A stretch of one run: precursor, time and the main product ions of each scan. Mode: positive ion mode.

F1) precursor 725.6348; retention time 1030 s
```text
125.1370 [10],
145.0484 [9],
158.9599 [8],
251.2511 [9],
252.8720 [9],
369.2580 [15],
373.9689 [9],
374.3024 [100],
375.3044 [13],
387.2803 [24],
395.2769 [14],
413.2860 [12],
413.2990 [10],
685.4300 [13],
721.0778 [11],
721.4555 [11],
722.4760 [13],
723.4761 [11]
```

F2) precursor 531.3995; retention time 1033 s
```text
161.0165 [65],
226.9611 [72],
269.1400 [79],
273.1794 [65],
279.0512 [62],
296.0286 [58],
315.9012 [72],
326.0058 [72],
329.2553 [54],
380.4705 [52],
381.1230 [54],
429.5009 [58],
430.9086 [55],
465.2079 [54],
469.2390 [97],
492.3717 [65],
528.3041 [100],
529.3549 [90]
```

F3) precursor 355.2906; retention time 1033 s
```text
95.0853 [81],
125.0969 [84],
140.1473 [79],
141.8418 [54],
151.1487 [79],
198.9431 [54],
205.2553 [58],
213.9628 [52],
222.2039 [52],
273.9875 [94],
288.9149 [64],
297.2523 [67],
308.3065 [66],
335.1610 [54],
352.2212 [64],
352.3205 [55],
353.1930 [85],
353.3249 [100]
```

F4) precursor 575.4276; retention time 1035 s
```text
229.0711 [88],
254.9716 [72],
263.1562 [93],
301.2085 [97],
341.1379 [72],
355.2686 [83],
374.7007 [79],
389.7430 [84],
391.6549 [71],
409.1453 [84],
411.3665 [78],
419.4470 [72],
442.9946 [78],
496.6787 [95],
528.2772 [79],
530.2874 [88],
531.4384 [100],
573.0244 [83]
```

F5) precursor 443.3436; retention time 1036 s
```text
77.0626 [31],
107.0866 [34],
154.0848 [36],
158.1056 [31],
220.9837 [31],
223.1459 [28],
273.0764 [37],
293.8724 [39],
311.9383 [33],
361.9476 [30],
374.3139 [42],
375.3102 [40],
386.1839 [34],
400.2533 [37],
423.3820 [40],
426.2659 [35],
440.3892 [40],
441.2943 [100]
```

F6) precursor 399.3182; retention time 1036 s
```text
177.0505 [75],
190.8940 [65],
199.0783 [100],
231.1819 [73],
297.0369 [63],
299.8770 [59],
333.0989 [84],
342.1684 [84],
351.1731 [62],
357.1435 [70],
357.1924 [63],
360.0078 [63],
360.1324 [59],
364.8995 [73],
381.2249 [78],
389.6649 [86],
397.2090 [63],
397.3172 [98]
```

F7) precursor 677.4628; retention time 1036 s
```text
230.9247 [92],
254.8671 [92],
346.0635 [76],
357.2939 [94],
364.2041 [78],
381.2793 [90],
409.1579 [78],
455.2309 [80],
487.3028 [100],
500.8798 [78],
530.6823 [94],
535.4935 [75],
537.2774 [80],
615.3379 [92],
629.7188 [76],
642.4131 [80],
643.5134 [84],
675.2798 [96]
```

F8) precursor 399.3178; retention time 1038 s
```text
97.0988 [90],
191.1825 [68],
193.0363 [65],
203.8378 [84],
209.1200 [71],
226.9475 [94],
274.1227 [60],
282.2622 [60],
284.2956 [64],
293.0025 [81],
296.7174 [60],
318.2261 [100],
322.0114 [65],
331.2302 [68],
357.1375 [70],
379.2565 [95],
381.3407 [65],
397.3122 [95]
```

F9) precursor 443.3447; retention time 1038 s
```text
180.0981 [69],
201.0626 [68],
211.1482 [51],
238.9072 [61],
305.1763 [49],
306.8998 [54],
308.2192 [49],
323.1482 [68],
330.1408 [76],
383.8829 [72],
387.2478 [61],
403.7042 [51],
440.3508 [62],
441.2325 [69],
441.3008 [100]
```

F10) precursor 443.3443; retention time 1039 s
```text
197.1979 [65],
205.1041 [57],
222.1503 [65],
257.1146 [78],
260.1264 [59],
265.9657 [76],
276.8014 [63],
279.0810 [82],
305.1482 [65],
306.2827 [63],
307.8626 [65],
333.9158 [100],
360.3127 [67],
374.8812 [75],
385.2994 [81],
419.0103 [87],
441.2927 [95],
441.4453 [65]
```

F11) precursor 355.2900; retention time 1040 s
```text
110.1041 [80],
126.1454 [85],
141.8916 [78],
195.1409 [63],
195.2382 [88],
210.0074 [73],
210.8823 [80],
212.7912 [78],
227.9308 [63],
229.1734 [73],
286.0265 [68],
313.2432 [76],
324.1687 [64],
328.2090 [71],
334.2545 [69],
339.6725 [90],
351.2807 [73],
353.2568 [100]
```

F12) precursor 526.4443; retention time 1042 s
```text
158.9623 [34],
217.0834 [31],
271.2830 [31],
304.1446 [28],
315.3214 [40],
457.3940 [28],
459.2902 [32],
475.3813 [35],
478.9811 [36],
487.0163 [38],
489.3082 [34],
508.6728 [42],
509.4085 [100],
510.4001 [35],
511.4059 [30],
523.9446 [33],
524.1496 [32],
524.3410 [30]
```

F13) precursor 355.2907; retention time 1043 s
```text
137.1314 [59],
152.1513 [78],
173.0766 [86],
195.8116 [68],
195.8924 [83],
213.9281 [76],
219.9787 [68],
225.0464 [61],
268.9771 [76],
275.0728 [64],
295.2384 [63],
308.8592 [61],
315.1559 [78],
322.1188 [100],
333.2947 [75],
336.2955 [68],
341.0129 [73],
353.3153 [66]
```

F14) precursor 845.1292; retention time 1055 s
```text
202.9982 [75],
217.1074 [76],
246.9732 [59],
265.9570 [68],
369.2568 [51],
414.3154 [69],
480.0371 [61],
541.2897 [71],
573.0112 [80],
605.9055 [71],
709.0039 [71],
727.8831 [59],
757.7651 [83],
781.7406 [73],
807.6838 [59],
841.7994 [64],
842.8680 [61],
843.1974 [100]
```

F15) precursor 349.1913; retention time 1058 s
```text
144.8949 [31],
154.9657 [36],
179.1516 [34],
193.8728 [38],
248.0723 [34],
249.1141 [45],
290.2430 [44],
291.1649 [26],
330.3153 [37],
335.2956 [100],
341.6682 [56]
```

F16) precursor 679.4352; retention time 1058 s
```text
133.9849 [74],
197.9904 [87],
226.9558 [66],
239.0893 [72],
273.1489 [64],
351.1808 [72],
405.1302 [74],
413.2547 [75],
414.1493 [67],
444.9246 [61],
481.8180 [66],
516.2886 [69],
603.5659 [66],
604.3094 [74],
646.3444 [70],
676.4646 [67],
677.3714 [61],
677.4492 [100]
```

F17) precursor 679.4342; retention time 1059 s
```text
146.1195 [60],
173.0771 [62],
213.9520 [46],
226.9543 [77],
301.1956 [64],
337.1438 [42],
374.2898 [51],
512.3713 [43],
537.4860 [44],
547.7645 [44],
551.0300 [45],
615.9613 [47],
622.9905 [43],
626.2387 [54],
634.3835 [44],
668.3169 [44],
676.4970 [68],
677.4341 [100]
```

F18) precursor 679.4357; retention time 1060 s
```text
145.0699 [40],
153.1353 [36],
174.0813 [33],
189.1056 [33],
301.1608 [40],
367.4173 [40],
371.2269 [39],
413.2953 [35],
504.3831 [36],
525.3229 [38],
535.4625 [37],
543.8165 [36],
545.2004 [34],
561.6625 [38],
609.8362 [34],
677.0453 [36],
677.4233 [100],
677.4408 [97]
```

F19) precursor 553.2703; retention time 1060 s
```text
194.0226 [56],
216.9228 [57],
234.9956 [65],
236.1533 [63],
303.9442 [79],
386.6969 [71],
427.2573 [61],
451.1470 [58],
499.4293 [57],
507.3196 [60],
509.2267 [68],
525.9937 [68],
531.4901 [68],
534.4676 [58],
550.6160 [100],
551.2072 [61],
551.3567 [60],
551.6371 [67]
```

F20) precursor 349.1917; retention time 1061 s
```text
83.0758 [30],
123.1350 [33],
159.9354 [40],
164.9094 [28],
175.1092 [31],
175.1438 [30],
191.0318 [39],
207.0277 [35],
211.1720 [29],
239.0863 [55],
307.0960 [30],
333.0957 [34],
333.2047 [30],
335.2890 [100],
336.2817 [31],
347.1721 [33]
```

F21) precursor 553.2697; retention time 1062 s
```text
140.9591 [52],
149.0202 [45],
173.0791 [45],
259.1422 [65],
285.1117 [51],
337.0549 [51],
353.2830 [45],
384.2848 [53],
395.8094 [45],
406.2035 [52],
419.1749 [100],
420.1791 [68],
421.1894 [51],
490.2016 [55],
497.9301 [65],
529.4808 [51],
550.6105 [52],
551.3645 [54]
```

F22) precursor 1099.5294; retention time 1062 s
```text
226.9493 [5],
227.9518 [5],
326.0779 [5],
338.9613 [4],
437.3156 [4],
444.0591 [4],
523.1432 [5],
553.2437 [6],
554.2518 [5],
569.2258 [100],
570.1773 [4],
570.2327 [28],
571.2346 [19],
572.2764 [4],
774.5101 [4],
879.5674 [5],
934.8320 [4],
1044.8077 [5]
```

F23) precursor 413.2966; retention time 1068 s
```text
120.9518 [70],
121.1029 [54],
159.0809 [43],
159.1186 [71],
182.9815 [49],
189.9880 [58],
214.1821 [45],
267.1856 [51],
346.2752 [46],
349.2110 [74],
353.2730 [49],
366.4149 [48],
371.1648 [100],
377.2679 [57],
391.9910 [47],
411.3308 [36]
```

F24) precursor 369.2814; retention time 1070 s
```text
149.0544 [57],
173.1238 [57],
179.0741 [43],
191.1772 [57],
211.1600 [44],
255.2070 [52],
263.7411 [63],
273.9814 [39],
276.7225 [40],
284.1013 [48],
304.9646 [53],
332.2202 [53],
333.2694 [42],
339.3282 [41],
340.1389 [58],
367.1682 [51],
367.2629 [100],
367.3213 [39]
```

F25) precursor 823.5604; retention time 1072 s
```text
158.9601 [44],
175.0382 [46],
217.1072 [100],
226.9556 [48],
280.0967 [48],
362.9403 [63],
389.1738 [49],
405.3341 [49],
437.2039 [66],
455.3369 [45],
466.8846 [46],
511.1185 [50],
655.0048 [50],
753.1036 [45],
787.5825 [51],
819.7094 [46],
820.7023 [59],
821.5389 [47]
```

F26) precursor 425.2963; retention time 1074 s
```text
105.0716 [51],
159.1308 [49],
173.1292 [48],
177.1247 [52],
273.1619 [51],
290.2602 [55],
304.2042 [53],
309.0450 [51],
324.3198 [54],
350.2674 [49],
398.3483 [65],
399.7637 [70],
401.0102 [55],
411.9607 [59],
422.2935 [58],
422.3548 [60],
423.2604 [100],
423.3903 [58]
```

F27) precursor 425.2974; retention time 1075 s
```text
123.0751 [67],
129.9902 [87],
168.0833 [97],
169.9255 [90],
231.1363 [75],
232.9766 [58],
279.9500 [90],
300.9565 [67],
357.1561 [53],
363.2473 [65],
383.9574 [100],
405.3659 [70],
409.3766 [63],
413.9907 [97],
422.8168 [77],
423.2671 [83]
```

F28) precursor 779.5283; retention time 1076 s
```text
184.0703 [92],
207.9992 [100],
227.1143 [92],
259.2032 [78],
329.2340 [86],
337.2282 [78],
436.9372 [71],
449.3806 [84],
477.3799 [90],
599.4644 [78],
642.1804 [96],
712.0637 [84],
713.3016 [92],
777.5997 [86]
```

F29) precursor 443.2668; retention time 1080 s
```text
155.1764 [21],
163.0717 [20],
178.9891 [21],
188.0996 [21],
266.2784 [22],
277.8531 [21],
306.9076 [20],
307.2215 [22],
315.1420 [20],
324.0333 [22],
327.1758 [21],
347.7615 [23],
385.8401 [19],
437.8787 [24],
440.4564 [20],
441.2608 [82],
441.3009 [100],
441.3481 [22]
```

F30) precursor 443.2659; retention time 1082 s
```text
115.0197 [28],
190.7755 [33],
193.1885 [35],
223.1009 [31],
226.9534 [33],
237.2152 [30],
292.1957 [31],
304.2592 [27],
327.8342 [27],
331.8827 [27],
335.7809 [35],
366.2156 [33],
369.4411 [30],
399.3772 [27],
407.9906 [33],
420.2380 [33],
441.0446 [28],
441.2949 [100]
```

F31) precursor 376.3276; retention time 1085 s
```text
120.0776 [67],
122.0616 [62],
133.0832 [73],
158.9626 [68],
192.1942 [62],
215.9738 [78],
238.9076 [75],
252.8313 [75],
261.0685 [78],
262.8886 [80],
275.2382 [100],
307.1933 [62],
308.8875 [82],
332.0899 [77],
374.3022 [68]
```

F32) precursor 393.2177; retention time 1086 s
```text
99.0819 [85],
149.0278 [69],
167.0708 [67],
187.0065 [73],
219.8638 [67],
226.9467 [64],
233.0376 [64],
251.0369 [67],
257.9553 [100],
268.9545 [67],
277.9590 [71],
295.9847 [80],
296.2519 [71],
335.3439 [85],
345.2272 [73],
359.2038 [71],
367.9130 [69],
378.3507 [84]
```

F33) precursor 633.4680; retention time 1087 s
```text
208.0970 [64],
213.1140 [87],
255.9390 [69],
256.9653 [67],
259.0112 [64],
263.1049 [67],
277.1434 [81],
348.1808 [72],
363.9307 [78],
404.3571 [69],
430.9035 [67],
455.3073 [64],
550.7861 [78],
575.1185 [67],
598.3936 [69],
598.8951 [67],
631.4731 [100],
631.7382 [68]
```

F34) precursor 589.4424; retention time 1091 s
```text
104.1088 [84],
153.1203 [62],
173.0815 [97],
212.0547 [70],
254.1430 [95],
301.1500 [64],
339.9738 [74],
385.1948 [79],
437.8824 [67],
484.3983 [75],
500.3764 [100],
529.3898 [89],
541.2936 [67],
545.0183 [62],
554.3837 [100],
586.5798 [62],
587.3420 [82],
587.4648 [66]
```

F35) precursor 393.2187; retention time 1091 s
```text
127.1490 [60],
132.9913 [90],
148.0017 [68],
150.1669 [84],
158.9576 [60],
181.8333 [60],
184.8895 [66],
295.1805 [63],
331.1945 [77],
338.1268 [69],
347.0081 [73],
386.9194 [77],
391.2834 [100],
391.3520 [68]
```

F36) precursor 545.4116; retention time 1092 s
```text
129.9859 [49],
173.0778 [100],
218.9797 [49],
235.0750 [60],
242.9332 [47],
261.0014 [51],
267.1041 [48],
283.2504 [46],
335.9205 [59],
351.2967 [55],
388.8958 [49],
389.7872 [47],
391.1677 [55],
395.3078 [56],
468.2454 [57],
492.4442 [53],
493.3942 [48],
543.2227 [48]
```

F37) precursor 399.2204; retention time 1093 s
```text
109.0313 [49],
129.9857 [41],
131.9765 [49],
157.1385 [41],
165.1674 [53],
173.0793 [41],
197.9789 [38],
214.8549 [38],
243.0827 [47],
251.0683 [52],
283.0556 [51],
301.1292 [39],
323.7356 [59],
342.3596 [41],
359.2489 [44],
383.2792 [44],
383.3260 [43],
397.3291 [100]
```

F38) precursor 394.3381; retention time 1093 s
```text
102.0819 [74],
107.0886 [80],
129.9834 [69],
203.1712 [73],
239.1013 [80],
282.2759 [84],
296.2003 [90],
299.0430 [86],
305.9142 [69],
319.2943 [69],
325.2629 [73],
335.3073 [86],
372.2086 [88],
375.1056 [90],
376.1702 [71],
380.3314 [90],
392.1871 [100],
392.8377 [90]
```

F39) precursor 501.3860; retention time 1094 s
```text
95.0797 [58],
106.8848 [41],
184.8900 [44],
185.1168 [51],
193.0946 [55],
226.9446 [100],
227.9611 [43],
228.1805 [52],
229.1195 [53],
237.1664 [45],
295.9421 [51],
296.1044 [48],
299.0226 [52],
353.1636 [45],
466.3213 [44],
480.2502 [59],
485.4545 [53],
499.2963 [53]
```

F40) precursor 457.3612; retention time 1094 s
```text
123.0420 [56],
133.0946 [69],
169.1196 [64],
247.2137 [77],
280.9833 [56],
320.1573 [61],
342.2823 [55],
351.1617 [89],
359.1282 [63],
369.1584 [55],
371.1627 [72],
397.2405 [86],
406.0555 [100],
437.4077 [59],
453.3174 [55],
455.3052 [83],
455.4543 [72]
```

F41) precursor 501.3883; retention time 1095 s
```text
107.0679 [74],
232.9825 [67],
245.0153 [73],
246.1444 [73],
256.2539 [71],
279.1611 [71],
306.0428 [88],
314.2233 [79],
336.9124 [70],
362.0493 [68],
372.1506 [70],
440.2757 [76],
442.3160 [73],
451.1457 [79],
455.2981 [71],
455.3278 [68],
498.9966 [86],
499.3574 [100]
```

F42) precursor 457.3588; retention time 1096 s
```text
146.0999 [47],
148.0768 [42],
185.1386 [39],
216.1376 [39],
224.1996 [41],
247.1763 [40],
318.3190 [38],
353.6652 [43],
358.1107 [45],
378.1301 [46],
393.2167 [43],
408.0113 [52],
426.3029 [48],
435.7362 [47],
438.4117 [43],
439.2997 [40],
455.3118 [100],
455.4368 [49]
```

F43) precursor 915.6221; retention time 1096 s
```text
131.8737 [37],
158.9666 [45],
185.1278 [34],
219.1738 [44],
219.9553 [36],
226.9535 [68],
266.9541 [37],
273.1652 [42],
305.1734 [34],
414.9919 [44],
421.7823 [39],
426.2536 [47],
456.3186 [33],
523.2988 [37],
527.3817 [35],
643.0842 [36],
913.5864 [100],
913.6863 [35]
```

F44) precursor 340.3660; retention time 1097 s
```text
53.0193 [72],
55.9588 [89],
102.0920 [77],
111.1153 [100],
135.0004 [87],
137.9345 [100],
234.2301 [81],
239.1668 [89],
242.2013 [77],
286.7376 [77],
296.0772 [79],
302.9110 [49],
337.1359 [66],
338.3196 [77]
```

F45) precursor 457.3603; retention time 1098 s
```text
135.0399 [25],
227.2739 [24],
278.9093 [18],
317.3260 [25],
337.3081 [25],
341.1351 [26],
358.2054 [25],
374.2010 [19],
392.3810 [20],
398.0589 [18],
398.2455 [18],
399.2152 [21],
414.5020 [29],
426.3076 [20],
429.5024 [26],
455.2866 [53],
455.3131 [100],
455.5501 [25]
```

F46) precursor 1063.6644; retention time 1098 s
```text
226.9537 [100],
289.0411 [71],
309.0734 [79],
405.1465 [92],
407.2323 [85],
492.3073 [75],
568.4091 [73],
602.4959 [81],
613.2620 [81],
640.5489 [85],
679.4246 [71],
794.1436 [73],
925.6443 [71],
928.7412 [83],
928.9778 [73],
931.3998 [73],
1058.8502 [90],
1061.0145 [79]
```

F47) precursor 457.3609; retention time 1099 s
```text
118.0732 [19],
215.1852 [16],
237.0965 [17],
240.1648 [19],
245.9142 [17],
251.0595 [18],
252.8824 [18],
282.9491 [15],
326.2947 [21],
353.1234 [18],
369.6872 [18],
370.8399 [16],
405.0545 [14],
423.3255 [15],
448.2267 [16],
454.9260 [22],
455.3125 [100],
455.4206 [25]
```

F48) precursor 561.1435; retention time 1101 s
```text
153.0640 [4],
261.1913 [4],
294.6822 [3],
296.2936 [4],
312.3327 [5],
351.1812 [4],
361.3919 [4],
496.6581 [6],
496.8222 [3],
499.3274 [4],
535.1354 [4],
557.4347 [4],
557.7078 [4],
558.8646 [4],
559.1306 [100],
559.2139 [8],
559.3813 [58],
559.5103 [6]
```

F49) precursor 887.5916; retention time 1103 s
```text
158.9651 [76],
205.1217 [67],
215.0622 [81],
241.2358 [72],
287.1556 [76],
321.2338 [69],
357.6702 [69],
393.2798 [72],
402.8456 [87],
441.2964 [100],
475.4385 [79],
498.9040 [84],
501.3386 [78],
530.3521 [88],
728.9514 [72],
876.9675 [69],
883.6108 [85],
884.6070 [97]
```

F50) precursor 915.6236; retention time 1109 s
```text
145.0503 [25],
164.0819 [35],
164.1176 [24],
177.0873 [27],
217.1011 [41],
261.2097 [32],
310.8456 [25],
408.3111 [34],
441.3456 [27],
469.2222 [27],
531.3649 [24],
758.5306 [24],
899.5781 [27],
911.6443 [28],
912.5604 [28],
912.6069 [37],
913.5826 [100],
913.7722 [41]
```

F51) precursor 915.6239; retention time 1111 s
```text
208.1458 [44],
217.1118 [39],
272.2547 [31],
285.2252 [37],
301.2157 [37],
431.1781 [32],
447.1604 [29],
484.3723 [29],
489.1013 [35],
532.3708 [32],
590.3872 [29],
745.4928 [33],
911.7441 [44],
911.7947 [59],
912.5696 [47],
912.7158 [41],
912.8472 [47],
913.5766 [100]
```

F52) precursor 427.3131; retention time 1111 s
```text
165.0703 [44],
173.0872 [41],
179.1382 [41],
198.0294 [45],
205.1047 [42],
226.9436 [100],
259.0817 [52],
325.2093 [40],
330.7963 [51],
335.2054 [42],
336.3324 [44],
356.7787 [49],
385.2340 [40],
390.2033 [41],
406.2621 [45],
408.7312 [40],
411.4679 [45],
425.3434 [58]
```

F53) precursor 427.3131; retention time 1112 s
```text
173.0789 [66],
208.9991 [56],
226.9492 [100],
270.0616 [73],
275.1221 [52],
298.7264 [55],
322.3937 [68],
338.3350 [65],
359.2522 [51],
362.3029 [62],
369.3262 [51],
386.2966 [56],
402.9648 [52],
425.1646 [54],
425.2019 [55],
425.2966 [41]
```

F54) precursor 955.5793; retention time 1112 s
```text
217.1043 [9],
378.1062 [8],
407.2430 [9],
415.3030 [14],
416.3058 [11],
619.3819 [9],
645.3536 [16],
667.3256 [11],
685.3286 [11],
790.9137 [9],
887.5650 [100],
888.5805 [66],
889.5638 [34],
890.5596 [9],
909.5507 [12],
952.5378 [11],
952.8011 [14],
953.8227 [10]
```

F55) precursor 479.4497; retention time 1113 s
```text
171.0011 [29],
228.2283 [27],
255.2385 [29],
270.1205 [29],
297.2319 [30],
321.1620 [29],
321.3232 [53],
344.2362 [31],
395.2195 [31],
421.3591 [36],
422.3642 [31],
441.2909 [40],
441.3537 [28],
461.2551 [89],
461.4249 [85],
462.4282 [100],
477.2847 [48],
477.3513 [34]
```

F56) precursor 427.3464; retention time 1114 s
```text
173.0765 [100],
190.0340 [48],
200.2394 [46],
217.1010 [48],
226.9562 [51],
251.7907 [64],
252.2077 [61],
311.8393 [54],
329.1724 [52],
335.2996 [46],
344.1771 [51],
357.1353 [60],
361.9280 [46],
387.3183 [48],
392.4665 [52],
421.3157 [75],
423.8646 [48],
425.2861 [48]
```

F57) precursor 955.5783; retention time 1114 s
```text
137.1337 [12],
285.2393 [10],
387.2748 [17],
416.3586 [9],
443.2582 [12],
443.3127 [9],
548.5359 [10],
570.5017 [9],
645.3422 [12],
887.5625 [100],
888.5740 [84],
888.7164 [10],
889.5636 [23],
889.6443 [11],
911.5504 [14],
951.8543 [11],
952.8155 [25],
953.6816 [15]
```

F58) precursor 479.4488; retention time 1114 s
```text
125.1085 [39],
146.9525 [28],
226.1434 [41],
228.2343 [32],
277.1329 [28],
321.3223 [61],
322.3268 [27],
401.7457 [32],
421.3611 [49],
423.3738 [46],
441.3036 [65],
442.3034 [34],
461.4265 [88],
461.7461 [36],
462.2464 [48],
462.4323 [100],
462.7431 [45],
477.2866 [31]
```

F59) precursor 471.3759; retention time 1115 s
```text
129.9610 [57],
193.0646 [50],
198.1585 [49],
217.1134 [65],
319.1971 [55],
354.9732 [57],
357.2718 [62],
371.2078 [62],
401.2578 [48],
429.0076 [48],
451.3669 [49],
452.3061 [48],
465.2612 [56],
465.8753 [48],
468.7968 [65],
469.2547 [60],
469.3291 [100],
469.4002 [54]
```

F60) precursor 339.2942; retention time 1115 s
```text
87.9694 [51],
197.1177 [37],
213.0184 [38],
223.7709 [34],
225.0978 [34],
249.2179 [36],
265.1430 [35],
301.1304 [38],
324.8545 [46],
337.1497 [100]
```

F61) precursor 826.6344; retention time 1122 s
```text
164.1069 [15],
178.1193 [18],
192.1315 [18],
220.1658 [21],
221.1731 [96],
222.1788 [18],
236.1627 [34],
250.1757 [78],
266.1700 [40],
267.1796 [16],
362.2940 [34],
408.3055 [100],
409.3121 [34],
410.3160 [16],
441.2965 [78],
442.2993 [30],
823.5591 [38],
824.5685 [39]
```

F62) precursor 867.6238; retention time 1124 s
```text
151.1417 [45],
174.2202 [48],
250.1704 [37],
265.1361 [38],
288.9730 [32],
299.2549 [46],
317.2829 [37],
339.2880 [40],
370.2415 [39],
387.2768 [85],
387.3307 [33],
388.2799 [47],
408.3067 [100],
461.4167 [62],
480.3025 [38],
481.2715 [37],
839.5537 [35],
865.7493 [43]
```

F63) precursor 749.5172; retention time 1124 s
```text
97.1048 [75],
150.0841 [91],
163.0309 [75],
165.0268 [86],
179.0183 [89],
285.1759 [81],
299.2500 [77],
301.1397 [79],
307.1410 [88],
335.2163 [77],
336.2958 [82],
430.2734 [93],
441.2980 [81],
529.4357 [79],
542.3361 [77],
603.5311 [86],
745.5035 [100],
746.5563 [93]
```

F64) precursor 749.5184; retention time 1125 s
```text
133.0420 [100],
217.1057 [75],
217.1309 [76],
233.1654 [63],
254.2481 [69],
335.3078 [64],
361.2024 [69],
361.2762 [64],
434.2256 [91],
473.3755 [66],
547.1538 [67],
589.5176 [66],
608.0237 [67],
609.4183 [93],
745.7108 [78],
746.5753 [66],
747.3314 [69],
747.4130 [64]
```

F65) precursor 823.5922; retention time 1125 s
```text
87.0367 [45],
221.1735 [68],
226.2607 [41],
236.1592 [35],
250.1845 [56],
251.1854 [70],
379.1257 [34],
389.2528 [53],
405.2624 [47],
407.0313 [37],
408.3101 [81],
428.3645 [34],
441.2926 [100],
442.3118 [44],
453.3605 [36],
477.4200 [36],
511.5511 [40],
767.6282 [47]
```

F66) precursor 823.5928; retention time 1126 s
```text
221.1784 [66],
224.1789 [37],
236.1716 [38],
250.1695 [42],
266.0868 [37],
295.1740 [45],
362.3001 [38],
408.3036 [100],
409.3084 [66],
418.4905 [40],
441.3015 [88],
455.2780 [38],
523.2173 [44],
614.5882 [45],
621.8975 [46],
742.5727 [58],
753.6998 [38],
821.6269 [50]
```

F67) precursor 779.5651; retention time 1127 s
```text
217.0986 [99],
249.2209 [61],
295.0885 [55],
349.2436 [56],
365.1334 [100],
365.2649 [52],
395.2008 [67],
403.2456 [61],
442.3213 [73],
454.8152 [76],
487.2724 [65],
497.2210 [55],
603.4193 [60],
670.4944 [57],
683.7006 [61],
731.4260 [60],
759.5303 [55],
776.6038 [64]
```

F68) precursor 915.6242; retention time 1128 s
```text
110.0293 [56],
123.0776 [55],
127.0460 [72],
137.1295 [56],
373.1853 [56],
433.1193 [59],
453.2574 [61],
455.3208 [100],
461.3457 [69],
496.2750 [64],
499.3712 [71],
500.3788 [60],
541.3688 [56],
572.3448 [56],
607.7886 [59],
745.5755 [57],
789.6743 [59],
913.5998 [65]
```

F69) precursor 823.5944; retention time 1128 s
```text
150.0892 [66],
175.1360 [53],
250.1803 [100],
261.1236 [100],
273.1425 [53],
335.2388 [54],
371.2194 [55],
372.1940 [54],
387.2703 [59],
408.3043 [57],
437.8874 [58],
441.3031 [76],
467.2812 [58],
475.4003 [59],
479.5100 [64],
735.5663 [92],
821.5637 [78],
821.6590 [62]
```

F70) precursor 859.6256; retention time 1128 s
```text
170.9965 [6],
179.1571 [6],
315.1572 [14],
336.3000 [6],
381.1827 [6],
399.2113 [7],
433.3181 [6],
435.9654 [6],
439.3062 [6],
441.2981 [100],
441.3620 [9],
442.3012 [15],
443.3055 [11],
443.3645 [6],
475.3873 [6],
581.0532 [6],
642.5453 [6],
857.8090 [6]
```

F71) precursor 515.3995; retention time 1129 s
```text
109.0666 [55],
175.0090 [69],
178.0474 [56],
194.0692 [65],
212.2342 [57],
318.8016 [83],
347.8498 [55],
353.2119 [56],
365.1841 [65],
372.1506 [56],
393.4845 [60],
421.2954 [64],
440.2841 [61],
475.2697 [100],
476.2589 [55],
476.8797 [55],
512.8381 [57],
513.3840 [82]
```

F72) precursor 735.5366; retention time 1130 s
```text
109.0242 [25],
127.0371 [22],
145.0487 [64],
173.0833 [27],
253.2488 [57],
254.1967 [24],
271.2668 [23],
387.2714 [31],
397.2926 [35],
398.2974 [26],
399.1385 [22],
415.3044 [100],
417.3205 [22],
478.3064 [22],
489.3339 [23],
657.4053 [23],
702.7943 [23],
733.4868 [24]
```

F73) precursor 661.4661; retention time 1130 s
```text
214.1522 [69],
241.1428 [61],
261.1164 [61],
279.1678 [63],
293.2241 [96],
321.2334 [61],
352.3521 [66],
357.3423 [69],
407.2472 [80],
441.2535 [73],
461.7597 [81],
506.4355 [69],
527.1843 [69],
616.9722 [66],
643.6335 [66],
657.4869 [94],
657.9130 [70],
659.4725 [100]
```

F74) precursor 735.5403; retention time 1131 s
```text
124.1218 [40],
139.1503 [43],
145.0518 [87],
151.1445 [39],
253.2458 [63],
267.2370 [44],
303.2016 [40],
387.2878 [54],
397.2926 [57],
398.2980 [47],
415.3031 [100],
416.3100 [42],
441.2932 [44],
456.3380 [41],
509.4009 [43],
593.6993 [40],
732.5827 [47],
733.5550 [51]
```

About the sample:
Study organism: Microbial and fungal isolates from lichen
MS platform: maXis
Study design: Microbial isolates (bacteria, fungi, cyanobacteria) were cultured from a Peltigera hymenina lichen on different agar media and extracted for LC-MS/MS. The data were co-networked with lichen scrape spectra to assign molecules to producer microbes.
This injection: material: agar culture extract
Dataset: Lichen isolates
